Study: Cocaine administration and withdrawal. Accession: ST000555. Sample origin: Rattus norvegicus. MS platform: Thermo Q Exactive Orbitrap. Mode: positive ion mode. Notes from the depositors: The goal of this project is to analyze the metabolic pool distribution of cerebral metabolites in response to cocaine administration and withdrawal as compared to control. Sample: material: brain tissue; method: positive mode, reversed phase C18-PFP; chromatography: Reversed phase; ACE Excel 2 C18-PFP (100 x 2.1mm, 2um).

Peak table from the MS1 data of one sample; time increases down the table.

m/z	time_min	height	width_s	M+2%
182.0	3.74	5.3e5	3	-
167.0	3.74	4.9e5	2	-
299.9	3.74	2.7e5	2	-
423.3	3.74	2.6e5	2	-
168.1	3.74	1.5e5	2	-
299.0	3.75	5.5e5	3	-
378.1	3.75	1.6e5	2	-
180.1	3.77	7.1e5	3	-
163.2	3.77	2.3e5	3	-
901.1	3.77	3.8e5	3	-
772.5	3.77	2.4e5	2	-
445.3	3.79	2.9e5	2	-
446.0	3.79	1.6e5	3	-
171.2	3.83	2.0e6	3	-
243.1	3.83	4.1e5	2	-
341.0	3.83	1.8e5	2	9
930.1	3.84	4.1e5	2	-
467.4	3.84	3.4e5	2	-
744.3	3.84	1.6e5	2	-
455.4	3.86	1.7e5	2	9
319.0	3.89	5.7e5	2	-
301.2	3.89	5.4e5	2	-
604.0	3.89	4.7e5	2	20
302.2	3.89	3.9e5	2	-
489.4	3.89	3.6e5	2	-
320.0	3.89	3.1e5	3	-
602.9	3.90	4.9e5	2	-
318.3	3.90	2.1e5	2	-
300.3	3.90	2.0e5	2	-
625.0	3.90	1.5e5	2	-
196.0	3.91	2.7e5	6	-
511.4	3.93	2.5e5	2	-
972.8	3.93	1.5e5	3	-
306.2	3.95	2.0e5	2	9
533.4	3.97	2.5e5	2	-
904.6	3.97	1.5e5	2	20
96.1	3.98	1.8e5	8	-
555.5	4.01	2.6e5	2	-
366.3	4.03	2.5e6	2	3
577.5	4.05	2.0e5	2	-
768.3	4.05	1.5e5	2	-
621.6	4.11	1.7e5	2	-
139.2	4.13	2.0e6	3	-
212.0	4.13	6.1e5	2	-
195.2	4.13	2.7e5	2	-
213.0	4.13	1.6e5	3	-
435.1	4.14	1.6e5	2	-
840.7	4.14	1.4e5	2	15
450.0	4.18	2.2e5	2	-
426.3	4.19	1.8e5	3	-
464.5	4.20	2.0e5	2	-
933.5	4.22	1.8e5	3	-
479.1	4.22	1.8e5	2	22
934.0	4.22	1.5e5	4	-
939.8	4.23	1.7e5	3	-
933.0	4.24	1.4e5	2	-
999.5	4.25	1.7e5	3	-
493.8	4.26	1.9e5	3	-
96.0	4.26	1.8e5	3	-
508.6	4.27	2.5e5	2	-
917.1	4.29	1.5e5	3	-
972.5	4.30	2.6e5	2	-
979.5	4.30	2.3e5	3	30
966.1	4.30	2.2e5	2	-
523.3	4.30	2.0e5	2	-
977.8	4.31	6.4e5	2	-
972.0	4.31	4.1e5	4	11
971.8	4.32	2.8e5	4	-
537.9	4.32	2.8e5	2	-
161.1	4.32	1.8e5	2	-
552.6	4.34	2.7e5	2	-
567.2	4.36	2.3e5	2	-
581.9	4.38	1.5e5	2	-
596.5	4.39	1.6e5	2	-
596.9	4.40	1.7e5	4	-
454.3	4.41	2.1e5	6	10
920.2	4.41	2.8e5	3	-
908.8	4.41	1.5e5	2	-
914.9	4.42	1.8e5	3	-
977.0	4.44	1.5e5	2	-
982.0	4.46	1.8e5	3	-
470.1	4.48	1.8e5	2	-
865.8	4.50	2.3e5	2	-
798.1	4.50	1.6e5	2	11
809.7	4.50	1.6e5	3	-
871.3	4.50	1.5e5	2	-
803.5	4.50	1.9e5	2	-
809.2	4.50	1.8e5	3	-
242.0	4.51	2.0e6	2	6
225.2	4.52	9.7e5	2	-
839.1	4.52	1.7e5	3	-
227.1	4.52	4.4e5	2	-
540.1	4.52	1.4e5	2	-
226.1	4.53	1.3e6	2	-
209.2	4.53	4.6e5	2	-
199.2	4.53	3.5e5	2	-
550.9	4.53	2.0e5	2	-
322.2	4.54	1.6e5	2	-
562.0	4.55	1.6e5	2	-
573.1	4.56	1.7e5	2	-
